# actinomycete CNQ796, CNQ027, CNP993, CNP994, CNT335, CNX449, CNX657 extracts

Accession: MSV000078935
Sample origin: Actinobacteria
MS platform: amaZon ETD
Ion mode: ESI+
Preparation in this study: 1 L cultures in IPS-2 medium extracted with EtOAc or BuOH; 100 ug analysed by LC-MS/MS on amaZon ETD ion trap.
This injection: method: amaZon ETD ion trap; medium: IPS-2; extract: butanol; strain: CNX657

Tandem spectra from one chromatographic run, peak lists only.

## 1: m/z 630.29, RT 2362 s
- 359.31 | 10000,
- 360.28 | 2068,
- 361.28 | 3433,
- 516.36 | 4216,
- 517.29 | 1776,
- 539.40 | 2954,
- 561.50 | 1736,
- 603.51 | 1693,
- 610.56 | 1688,
- 613.55 | 1766

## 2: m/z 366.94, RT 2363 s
- 254.35 | 635,
- 268.40 | 651,
- 282.40 | 516,
- 296.40 | 481,
- 310.47 | 531,
- 331.41 | 8472,
- 332.37 | 1837,
- 349.39 | 10000,
- 349.73 | 592,
- 350.37 | 2129

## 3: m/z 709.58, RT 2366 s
- 641.61 | 10000,
- 641.86 | 622,
- 642.60 | 2910,
- 642.84 | 451,
- 653.35 | 1071,
- 693.41 | 5449,
- 694.41 | 2332,
- 695.41 | 1843,
- 696.38 | 380,
- 707.53 | 521

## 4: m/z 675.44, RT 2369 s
- 321.41 | 1307,
- 338.41 | 10000,
- 338.75 | 543,
- 339.42 | 1467,
- 578.71 | 709,
- 591.53 | 689,
- 605.44 | 678,
- 615.47 | 656,
- 640.80 | 630,
- 658.61 | 651

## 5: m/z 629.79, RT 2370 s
- 291.20 | 1914,
- 327.35 | 2812,
- 359.31 | 10000,
- 360.40 | 3594,
- 361.38 | 5649,
- 516.26 | 2462,
- 539.40 | 3062,
- 541.50 | 1826,
- 611.52 | 2070,
- 612.48 | 2198

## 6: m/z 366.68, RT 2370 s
- 240.29 | 530,
- 268.30 | 629,
- 282.32 | 832,
- 296.44 | 743,
- 310.41 | 647,
- 331.38 | 9170,
- 332.38 | 2020,
- 349.35 | 10000,
- 349.67 | 598,
- 350.39 | 2142

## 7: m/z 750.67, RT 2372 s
- 413.30 | 1202,
- 414.35 | 251,
- 615.60 | 548,
- 641.55 | 718,
- 642.55 | 328,
- 709.44 | 10000,
- 709.71 | 1032,
- 710.40 | 4417,
- 711.36 | 1301

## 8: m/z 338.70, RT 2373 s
- 149.53 | 558,
- 163.42 | 570,
- 177.45 | 629,
- 205.38 | 517,
- 303.37 | 9214,
- 303.71 | 657,
- 304.35 | 2122,
- 321.39 | 10000,
- 321.72 | 714,
- 322.35 | 1661

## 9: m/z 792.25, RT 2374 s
- 491.36 | 746,
- 511.33 | 4365,
- 512.34 | 1217,
- 535.33 | 10000,
- 536.29 | 2168,
- 537.35 | 1133,
- 615.53 | 2428,
- 616.55 | 912,
- 733.69 | 1406,
- 734.71 | 826

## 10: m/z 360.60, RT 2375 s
- 149.50 | 1637,
- 250.90 | 1422,
- 259.06 | 5029,
- 261.06 | 2103,
- 263.34 | 2800,
- 286.01 | 2153,
- 299.00 | 1484,
- 303.31 | 1871,
- 341.24 | 10000,
- 342.41 | 2010

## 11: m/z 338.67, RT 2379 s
- 135.53 | 532,
- 149.53 | 687,
- 240.31 | 425,
- 268.42 | 456,
- 282.41 | 570,
- 303.40 | 8193,
- 303.65 | 588,
- 304.40 | 1783,
- 321.37 | 10000,
- 322.37 | 2103

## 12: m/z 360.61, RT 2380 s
- 248.09 | 3757,
- 259.11 | 5913,
- 261.03 | 8350,
- 261.88 | 4941,
- 263.18 | 6729,
- 268.38 | 3577,
- 273.88 | 4104,
- 313.15 | 10000,
- 341.33 | 6069,
- 342.25 | 9092
